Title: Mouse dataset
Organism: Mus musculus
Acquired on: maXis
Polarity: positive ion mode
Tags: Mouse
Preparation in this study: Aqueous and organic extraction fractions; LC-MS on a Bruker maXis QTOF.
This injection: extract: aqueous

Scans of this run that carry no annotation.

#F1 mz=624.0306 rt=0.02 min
393.9677  301
477.9868  405
540.0059  1176
558.0156  410
622.0286  10000

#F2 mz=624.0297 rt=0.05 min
477.9882  465
540.0035  1057
558.0146  398
622.0283  10000

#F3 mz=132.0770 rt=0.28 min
102.0910  10000
103.0999  500
114.0639  743
115.0474  771
116.0680  743
132.0751  2114

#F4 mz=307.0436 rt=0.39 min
102.0515  1606
114.0362  1537
116.0157  6440
119.0479  1606
129.0710  1433
130.0485  8496
131.0440  2159
131.9966  1624
132.1008  1952
136.0719  2832
137.0431  1693
140.0164  1658
142.0304  7373
144.0083  4561
153.0621  2712
155.0823  1554
156.0661  1935
162.0206  10000
165.0554  1606
170.0240  1796
174.0141  1727
174.0369  2228
177.0319  8672
179.0495  5854
181.9744  2003
185.0391  6528
188.0408  1486
193.0014  2849
231.0416  7427
231.9930  1572
232.0475  2954
233.0576  1537
235.0191  5010
243.0424  1554
288.0526  1520
291.0634  1848

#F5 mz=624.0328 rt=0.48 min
477.9897  489
540.0056  1213
558.0184  427
622.0297  10000

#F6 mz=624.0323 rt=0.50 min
475.9930  460
477.9885  464
540.0038  1147
558.0190  378
622.0291  10000

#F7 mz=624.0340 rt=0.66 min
477.9888  458
540.0034  1260
558.0190  586
622.0291  10000

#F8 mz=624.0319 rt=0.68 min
475.9919  309
477.9908  473
540.0045  1396
558.0165  522
622.0296  10000

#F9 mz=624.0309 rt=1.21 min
393.9707  369
455.9873  325
475.9916  346
477.9879  549
540.0049  1432
558.0149  558
622.0287  10000
624.0300  306

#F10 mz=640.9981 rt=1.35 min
140.0666  4434
153.9601  5566
156.0763  5093
188.9144  5000
248.9934  5190
268.0005  5850
290.9701  6885
304.8748  4717
307.9545  4622
322.9017  5000
331.2194  5566
341.0088  4812
349.3951  5376
354.9151  5474
389.0103  4812
395.9695  5942
404.9423  4529
407.3971  5757
409.3316  6982
414.9517  5190
440.3595  5190
452.9058  6133
475.9750  5283
488.2851  7549
488.3291  5190
495.4976  4717
495.9452  4529
533.2396  5566
540.5766  5942
602.0298  6416
602.0730  4812
602.5126  4622
603.9888  5093
611.9291  5376
622.0261  10000
637.9850  5566

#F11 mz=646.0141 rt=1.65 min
126.0891  920
130.9991  823
136.0631  739
158.0443  795
195.0166  656
214.0826  837
260.9705  906
297.0269  698
311.1553  795
354.0083  920
363.2269  1032
402.3832  892
402.7426  879
406.9453  656
418.9384  698
426.4344  711
439.4119  670
439.8334  656
439.9419  851
440.4388  809
447.1975  684
468.9109  1032
490.9714  670
510.2609  781
522.1895  698
522.9948  865
526.2632  725
528.8963  963
532.1694  684
554.3837  851
555.0211  879
567.4115  837
600.2470  670
622.9667  809
644.0061  10000
646.0189  990

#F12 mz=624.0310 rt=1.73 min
455.9881  301
477.9890  525
540.0046  1371
558.0165  427
622.0286  10000

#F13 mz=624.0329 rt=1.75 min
393.9701  328
475.9944  338
477.9877  612
540.0038  1384
558.0159  420
622.0288  10000

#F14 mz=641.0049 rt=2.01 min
94.0016  4492
136.0678  4575
219.1177  5083
242.9723  4492
267.0858  3899
275.0052  4153
312.9482  4746
359.1308  5083
369.2333  5933
374.0330  5337
376.0295  3899
387.2461  4153
391.8970  3813
400.4455  4575
404.9785  3813
405.2309  4321
432.0340  4492
433.3588  5508
455.9966  9067
465.3109  5000
468.3640  4321
475.5238  5425
477.1135  3899
479.0195  4746
479.9957  5171
485.3081  6016
490.5880  4153
497.2847  5508
505.1936  5679
505.7664  4746
519.8002  5591
592.0361  3982
602.0205  10000
603.0283  6523
617.3516  5083
622.0248  6104

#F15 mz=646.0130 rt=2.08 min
152.0547  805
182.9954  1127
222.9702  732
264.9240  688
340.2192  746
344.7790  952
351.0564  761
372.9637  790
379.9414  834
382.9227  1069
387.2461  834
404.9545  966
411.3596  1010
414.4007  834
434.2251  688
442.8523  820
449.0177  820
452.8044  761
459.4820  776
463.2353  849
465.0146  849
473.1701  820
474.4221  878
484.0725  1083
484.9443  659
498.1283  922
503.4104  673
510.7783  703
516.9274  746
521.7168  732
523.8601  776
542.1188  688
565.9052  805
574.2685  790
598.8107  761
644.0103  10000

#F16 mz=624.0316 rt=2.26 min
455.9856  385
475.9905  306
477.9900  516
540.0048  1245
558.0164  413
622.0281  10000
624.0347  330

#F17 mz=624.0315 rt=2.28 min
475.9931  331
477.9863  557
540.0048  1199
558.0179  487
622.0284  10000

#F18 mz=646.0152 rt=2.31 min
136.0601  723
178.8940  710
251.9922  854
263.9886  657
297.9094  907
311.2499  762
341.2517  657
357.2323  775
378.8481  828
385.4035  644
397.9125  670
403.9498  775
424.0500  710
444.3906  789
460.9164  684
466.4878  880
467.7869  644
469.2038  789
470.1876  894
472.7328  762
479.5597  1051
483.9630  630
485.3913  710
497.8395  1012
502.4507  644
534.2007  657
554.9697  630
556.8232  710
562.9168  644
563.4458  854
577.2292  710
584.0438  657
593.3441  762
599.7509  644
622.0368  710
644.0090  10000

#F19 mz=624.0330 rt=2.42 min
393.9721  348
475.9924  323
477.9894  493
540.0048  1179
558.0162  401
622.0292  10000

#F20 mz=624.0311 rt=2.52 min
393.9700  368
455.9857  310
475.9921  374
477.9881  389
540.0056  1294
558.0140  435
622.0288  10000

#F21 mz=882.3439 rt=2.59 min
118.1094  1031
175.0672  1117
199.1153  2010
207.1123  1220
235.1114  1598
250.0972  1134
251.1053  1014
284.1271  980
285.1470  1134
353.1375  1426
371.1518  1512
371.1877  1117
379.1401  1117
390.1813  980
407.1507  2268
408.1498  1100
440.1870  1065
456.1862  1117
458.2544  1272
476.1932  10000
477.2026  3796
478.9065  1065
491.1687  1083
554.3420  1083
602.8193  1065
603.2609  980
648.2515  1976
650.1462  1323
687.8231  1220
690.2654  1220
712.8876  1083
742.4188  1117
777.2983  1340
778.2895  1409
865.3287  1237
882.3365  6167

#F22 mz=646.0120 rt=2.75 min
152.0532  793
173.0883  890
202.8226  834
262.8969  751
267.9485  765
293.9449  890
296.9691  820
322.9984  723
337.1061  793
345.4187  793
347.3671  904
350.9297  890
378.7204  1002
385.8883  890
387.3362  765
387.9122  959
395.9974  765
400.4256  1015
427.9113  793
429.8939  751
434.3786  876
439.3329  862
445.9024  890
451.9705  793
463.9381  723
473.4126  890
507.4463  1196
507.7333  751
525.5926  890
526.0764  765
542.2503  862
545.5302  918
560.7753  820
618.1282  918
638.2802  765
644.0123  10000

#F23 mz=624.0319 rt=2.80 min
393.9684  418
475.9923  343
477.9884  524
540.0044  1449
558.0142  410
622.0280  10000

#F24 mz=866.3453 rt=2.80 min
207.1126  1181
227.1007  3010
235.1076  1829
240.1452  1448
284.1252  2324
301.1603  1904
327.1708  1809
342.1395  1181
355.1573  1486
398.9496  1238
402.1521  1181
407.1552  1904
442.1957  2247
443.1873  1866
458.6976  1390
460.1996  10000
460.2747  1333
461.2036  2571
462.2166  2095
470.1749  1238
497.3737  1581
504.2057  1696
528.2101  1390
561.2563  1238
584.4243  1390
632.2437  1238
634.2595  1638
672.2767  1295
686.5501  1315
689.3376  2019
743.3025  2629
744.3024  1809
759.7798  1353
761.2974  3333
762.3073  5674
866.3484  6094

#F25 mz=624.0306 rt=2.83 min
393.9716  359
455.9879  359
477.9892  501
540.0043  1262
558.0158  393
622.0289  10000
624.0311  300

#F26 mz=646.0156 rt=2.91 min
136.0604  1047
144.0542  825
173.0910  825
207.9538  809
280.1081  920
283.1843  984
301.0369  809
304.9828  968
316.1604  984
326.1502  825
327.1826  857
331.9409  873
357.0934  857
359.6893  825
363.6521  1508
394.9961  905
398.3734  809
400.3262  1143
409.0541  825
412.9720  920
431.4469  905
444.0804  809
448.3687  936
459.2774  952
466.2345  857
469.1354  1095
469.6917  1016
470.8354  920
474.2012  1000
474.8818  873
477.5833  825
488.5142  1222
505.1472  1158
557.5047  920
622.1875  984
644.0085  10000

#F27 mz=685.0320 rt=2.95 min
185.0961  1890
186.8765  1168
248.1433  1117
256.1226  1168
279.1430  1255
297.1270  1100
303.1364  1100
316.1286  1151
323.0093  1289
346.6813  1117
354.9792  1151
382.3428  1100
409.4366  1237
413.1633  1272
444.2399  1134
466.2690  1151
469.2174  1306
474.9340  1478
478.0010  1598
505.5563  1460
519.2606  1151
532.7527  1134
539.9950  1443
569.4191  1168
598.8889  1185
604.9631  1203
621.5027  1203
622.0269  10000
623.0281  2629
627.2615  1185
634.1841  1357
636.2033  1168
636.3762  1185
641.7495  1443
664.5764  1460
681.2777  1168

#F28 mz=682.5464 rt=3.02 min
110.0727  838
185.0913  1285
295.0071  824
326.1682  866
337.9837  922
368.3735  908
390.7083  950
403.0425  950
407.6545  1019
414.1821  922
425.8719  894
428.8877  824
429.1680  1006
432.3941  1075
459.8875  978
460.8612  852
487.7315  964
492.1500  1006
493.7363  922
525.8072  810
528.7686  922
529.4827  922
536.8815  866
537.9520  824
547.8896  1075
553.8500  950
600.1509  1089
601.7415  1047
622.0275  10000
622.0956  1299
623.0334  1564
623.2404  1257
624.0314  936
632.5812  1159
643.9992  1201
652.0197  1145

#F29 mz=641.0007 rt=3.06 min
134.9997  4385
142.1045  5176
167.0875  4473
170.0254  4912
194.1173  4736
213.1461  5615
224.8943  5176
235.0742  4385
250.9319  5352
270.0213  5439
286.9825  5264
295.2089  5703
308.9860  6313
326.1862  4824
332.9933  5352
346.1553  5088
351.9297  5527
354.9529  4473
395.4235  6230
402.9068  4648
412.3817  4736
412.9720  4912
414.8792  5176
434.1134  5264
441.4422  5352
448.8451  4648
450.8501  4473
455.9822  4736
457.4283  4912
487.2087  4736
492.4503  4648
527.4377  5879
528.9517  5352
563.0259  4561
568.5931  5439
602.0219  10000

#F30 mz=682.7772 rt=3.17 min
102.0531  732
183.1473  912
209.0499  732
213.0882  756
213.1198  888
235.9600  792
258.1172  804
326.9631  744
348.0947  816
354.9418  756
364.1306  768
376.1571  888
384.9196  840
397.8771  876
398.1432  768
398.9656  732
462.5163  900
477.9881  1344
487.8723  768
494.2054  744
535.6880  744
536.1949  792
539.5413  804
540.0098  924
547.4241  744
566.7581  768
568.7641  780
586.9869  1116
589.1631  768
592.5596  768
601.7466  996
622.0311  10000
623.0356  2197
629.4968  864
650.0093  876
654.2854  768

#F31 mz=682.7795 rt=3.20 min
101.0727  920
183.1544  828
185.0961  1340
193.1341  867
213.0831  1209
217.0838  789
218.0878  854
254.0024  762
323.9900  959
351.8512  801
378.8638  1064
381.1256  789
391.3891  815
421.2516  762
426.2087  972
454.2353  789
455.2259  1157
456.1606  775
519.9365  841
534.9418  775
540.0013  1222
540.6768  775
543.2178  775
568.9347  841
594.9502  775
607.4964  815
617.9304  828
622.0275  10000
622.1014  933
623.0361  2325
633.4474  972
653.9321  1104
655.2662  815
663.8274  880
670.8611  828
682.7849  1038

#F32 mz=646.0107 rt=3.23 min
102.0550  1006
129.1062  726
147.0743  740
159.1127  754
179.0405  964
195.0723  796
199.0716  824
199.1209  754
241.0795  782
248.1056  726
312.9729  726
323.2274  754
344.2693  824
375.9987  768
387.6810  908
423.0426  838
425.9252  936
427.4340  1006
432.9819  964
444.7979  796
455.4850  880
458.3992  1061
475.9623  978
479.0806  908
494.1874  768
494.2449  796
502.9417  824
518.1727  936
526.7796  740
563.8807  908
566.6346  824
568.8160  796
616.3631  796
621.8251  838
642.9297  852
644.0112  10000

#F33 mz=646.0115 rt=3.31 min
102.0556  2488
115.0985  1854
127.0341  1526
129.0622  1432
159.1089  2253
167.1132  1597
173.0621  1361
187.0747  1902
201.1199  1620
205.1181  2183
254.1516  1478
255.1043  1338
257.0056  1666
269.0900  1478
283.1273  1338
303.1885  1526
334.9355  1572
341.1818  1831
356.4017  1455
386.2247  1361
412.4059  1478
412.7455  1361
419.0283  1455
435.2087  1338
440.0633  1620
452.2414  1902
504.6527  1948
510.1684  1361
530.2524  1572
581.8098  1643
586.6346  1409
589.8640  1385
622.0346  1455
623.0516  1385
636.8079  1361
644.0121  10000

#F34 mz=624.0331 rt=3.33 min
413.9758  314
455.9845  305
475.9937  340
477.9894  678
540.0060  1548
558.0136  683
622.0292  10000
624.0294  314

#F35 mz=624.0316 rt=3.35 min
393.9721  302
475.9930  414
477.9901  659
540.0067  1458
558.0146  507
622.0291  10000
624.0309  329

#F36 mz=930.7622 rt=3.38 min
101.0687  1757
129.1014  2156
159.1120  3533
167.0823  1857
185.0895  1697
187.1032  3054
196.0588  1797
205.1173  10000
206.1226  1597
213.0880  4192
227.0985  1737
240.1020  2375
270.1119  2435
324.1619  1857
326.1665  2515
327.1765  2576
357.1495  1556
568.2655  3035
582.2117  2015
600.2218  1716
614.2254  1936
687.8197  1656
751.3237  2295
791.0268  1577
825.4201  1996
829.0295  2435
829.3543  2115
829.6990  3174
843.9042  2355
844.8997  3232
862.0371  2175
862.0964  1996
879.8944  1896
880.8940  1816
924.7422  1836
930.7676  1737

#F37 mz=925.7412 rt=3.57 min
129.0982  1506
159.1135  2542
187.1070  4094
205.1185  10000
213.0864  2283
214.0981  1506
230.1544  1689
244.0918  1431
258.1440  1400
284.1194  2054
304.1862  1705
326.1710  2070
327.1710  1385
342.1006  1506
359.1187  1644
430.1639  1431
454.2359  2207
459.1707  1416
514.1697  4504
515.1699  1476
531.2022  2771
568.2535  1705
624.2299  1416
642.2419  1431
643.2466  1370
656.2498  1370
714.2776  2512
742.3370  1720
824.3620  2952
824.6932  1370
871.3968  1720
879.8685  3350
880.3847  3152
880.8917  2786
881.3772  1431
922.0070  2678

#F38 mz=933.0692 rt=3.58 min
155.0818  1139
159.1138  1823
185.0925  2505
187.1076  2388
205.1164  10000
206.1214  1097
213.0859  1511
216.0931  1111
244.0933  1263
284.1219  2705
304.1854  1353
326.1713  4265
343.1914  1242
454.2275  1932
528.1926  2505
529.1940  1173
545.2220  1436
546.2230  1146
568.2744  1125
639.2280  1132
656.2548  3306
669.3149  1594
727.2901  1732
728.2814  1381
799.3367  1284
807.3526  1277
816.3432  1139
824.3651  1077
824.8503  1504
826.3499  1318
829.3599  2222
829.6960  1498
879.8822  3140
880.3839  3684
880.8908  1366
913.3743  1118

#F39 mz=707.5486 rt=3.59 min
102.0546  1333
118.0846  2852
125.0665  1796
129.1021  2004
159.1121  2489
171.0749  4229
183.1488  2710
185.0919  8271
187.0718  1454
195.0740  1608
196.0586  3074
198.0866  1564
205.1164  10000
211.1484  1355
213.0872  8218
214.0966  1763
216.0979  1564
217.0777  1895
221.1192  1796
225.1001  1421
226.0826  1971
226.1196  1322
230.1470  1520
231.0981  1938
284.1254  1564
291.1339  1971
298.1774  1960
308.1595  2600
326.1699  2830
343.2020  2445
413.1611  2588
454.2247  2676
528.1770  1432
568.2532  1553
591.2159  2092
707.5526  1443

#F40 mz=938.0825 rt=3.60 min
132.1018  1954
159.1125  2242
173.1259  2605
185.0907  3667
187.0658  1940
187.1063  2046
198.0894  1940
205.1173  4287
213.0863  6909
219.1323  10000
220.1417  3015
244.0907  2046
284.1243  3044
304.1870  2742
318.1955  2925
326.1713  3955
327.1702  2303
413.1686  2349
414.1617  2197
454.2268  3545
463.2284  3516
528.1976  3044
640.7919  2803
656.2538  2333
657.2523  1985
682.2574  2030
769.3273  2061
806.9890  2122
820.8502  1758
821.3726  2410
836.3360  2015
836.6814  2030
884.3761  3228
884.8885  3635
885.3903  2015
938.0853  3865
